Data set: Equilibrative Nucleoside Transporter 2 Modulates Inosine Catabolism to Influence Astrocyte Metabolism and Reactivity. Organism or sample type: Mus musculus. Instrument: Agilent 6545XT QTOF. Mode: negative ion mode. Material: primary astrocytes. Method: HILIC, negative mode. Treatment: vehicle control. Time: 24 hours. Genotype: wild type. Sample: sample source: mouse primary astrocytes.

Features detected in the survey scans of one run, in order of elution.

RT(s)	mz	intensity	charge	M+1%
5	99.9	2.9e2	-	-
10	131.0	3.2e2	-	-
11	99.0	3.5e2	-	-
18	131.0	2.5e2	-	-
25	69.0	3.3e2	-	-
25	231.0	2.7e2	-	-
27	131.0	3.1e2	-	-
28	99.0	3.0e2	-	-
33	99.9	3.0e2	-	-
38	69.0	3.2e2	-	-
44	131.0	2.9e2	-	-
47	231.0	3.1e2	-	-
83	201.0	2.9e2	-	-
90	148.0	3.4e2	-	-
91	71.0	3.1e2	-	-
92	208.0	3.4e2	-	-
95	355.0	3.3e2	-	-
102	201.0	3.3e2	-	-
110	173.0	2.8e2	-	-
122	70.9	2.9e2	-	-
127	203.0	3.0e2	-	-
128	130.9	3.5e2	-	-
130	69.0	3.0e2	-	-
131	219.0	3.1e2	-	-
138	117.0	3.5e2	-	-
140	95.0	3.0e2	-	-
144	329.1	2.8e2	-	-
151	296.0	2.8e2	-	-
172	257.9	3.3e2	-	-
177	154.9	3.5e2	-	-
177	173.0	3.4e2	-	-
179	62.0	2.5e2	-	-
192	62.0	2.9e2	-	-
192	175.0	3.1e2	-	-
193	197.0	2.9e2	-	-
197	854.7	3.5e2	-	-
198	952.7	3.5e2	-	-
198	787.8	3.4e2	-	-
198	842.7	3.2e2	-	-
198	1002.7	3.0e2	-	-
200	932.7	2.8e2	-	-
203	1180.7	2.7e2	-	-
206	847.8	2.3e2	-	-
207	991.8	3.6e2	-	-
208	1011.8	3.4e2	-	-
211	1256.7	3.3e2	-	-
212	847.8	3.5e2	-	-
212	1060.7	2.8e2	-	-
213	1207.7	3.4e2	-	-
213	1157.7	2.9e2	1	103
214	1332.7	3.3e2	-	-
215	1304.7	2.9e2	-	-
215	1236.2	2.6e2	-	-
215	651.9	2.5e2	-	-
216	1333.7	3.5e2	-	-
216	1040.3	2.6e2	-	-
220	108.0	2.6e2	-	-
221	1122.8	3.4e2	-	-
223	1026.9	2.8e2	-	-
224	1239.0	3.1e2	-	-
225	989.0	3.6e2	-	-
225	936.0	3.4e2	-	-
225	928.0	2.9e2	-	-
225	997.0	2.8e2	-	-
225	1165.0	2.8e2	-	-
226	1002.0	3.0e2	-	-
231	159.0	3.1e2	-	-
234	117.0	3.2e2	-	-
238	128.0	2.9e2	-	-
241	198.0	3.5e2	-	-
247	154.9	3.6e2	-	-
247	217.0	3.5e2	-	-
260	217.0	2.9e2	-	-
268	288.1	3.5e2	-	-
278	72.0	3.2e2	-	-
279	114.0	3.1e2	-	-
279	78.0	2.8e2	-	-
297	78.0	2.7e2	-	-
302	99.0	2.8e2	-	-
323	154.0	3.4e2	-	-
324	229.0	3.1e2	-	-
327	526.8	3.3e2	-	-
335	234.0	2.9e2	-	-
337	334.9	3.3e2	-	-
343	280.0	2.9e2	-	-
345	173.0	3.4e2	-	-
350	78.0	2.7e2	-	-
351	141.0	3.4e2	-	-
351	234.0	3.0e2	-	-
352	173.0	3.0e2	-	-
354	217.0	3.1e2	-	-
355	134.0	2.9e2	-	-
358	128.0	3.5e2	-	-
358	78.0	2.6e2	-	-
359	273.0	2.9e2	-	-
360	294.0	3.0e2	-	-
361	164.0	3.4e2	-	-
368	99.9	3.0e2	-	-
381	232.9	3.1e2	-	-
384	99.9	3.5e2	-	-
